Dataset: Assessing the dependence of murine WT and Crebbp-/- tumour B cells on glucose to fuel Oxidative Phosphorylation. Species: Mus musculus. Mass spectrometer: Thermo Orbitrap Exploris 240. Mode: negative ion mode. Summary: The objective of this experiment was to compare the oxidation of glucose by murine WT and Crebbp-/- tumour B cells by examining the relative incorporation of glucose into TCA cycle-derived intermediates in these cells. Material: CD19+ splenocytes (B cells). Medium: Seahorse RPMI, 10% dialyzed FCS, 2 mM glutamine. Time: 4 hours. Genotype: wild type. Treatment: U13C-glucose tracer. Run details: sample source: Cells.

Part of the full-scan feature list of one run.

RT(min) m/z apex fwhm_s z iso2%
15.15 208.954 2.0e5 10 - -
15.15 485.854 1.8e5 12 - -
15.15 408.884 1.6e5 12 - -
15.15 73.726 1.6e5 7 - -
15.15 228.979 1.1e5 11 - -
15.15 546.838 1.1e5 5 - -
15.15 264.908 1.1e5 14 - -
15.15 522.863 1.1e5 9 - -
15.15 78.229 9.2e4 9 - -
15.15 458.827 9.1e4 15 - -
15.15 661.454 9.0e4 13 - -
15.15 110.216 8.7e4 8 - -
15.16 877.707 5.3e5 21 - -
15.16 315.402 4.0e5 10 - -
15.16 462.868 3.6e5 9 - -
15.16 855.725 3.4e5 10 - -
15.16 825.227 3.0e5 12 - -
15.16 420.864 2.8e5 7 - -
15.16 730.785 2.7e5 6 - -
15.16 100.002 2.7e5 14 - -
15.16 181.009 2.4e5 14 - -
15.16 296.919 2.3e5 12 - -
15.16 739.427 2.2e5 14 3 -
15.16 833.743 2.2e5 16 - -
15.16 767.749 2.1e5 10 3 -
15.16 286.891 1.8e5 10 - -
15.16 725.108 1.8e5 10 - -
15.16 878.209 1.7e5 8 - -
15.16 886.725 1.6e5 8 - -
15.16 399.884 1.6e5 9 - -
15.16 710.117 1.5e5 9 - -
15.16 183.984 1.5e5 11 - -
15.16 73.976 1.4e5 13 - -
15.16 559.828 1.2e5 7 - -
15.16 86.972 1.1e5 11 - -
15.18 789.404 6.8e5 18 - -
15.18 242.948 6.3e5 6 - -
15.18 767.413 5.8e5 17 - -
15.18 560.316 5.6e5 12 2 -
15.18 860.047 5.5e5 20 - -
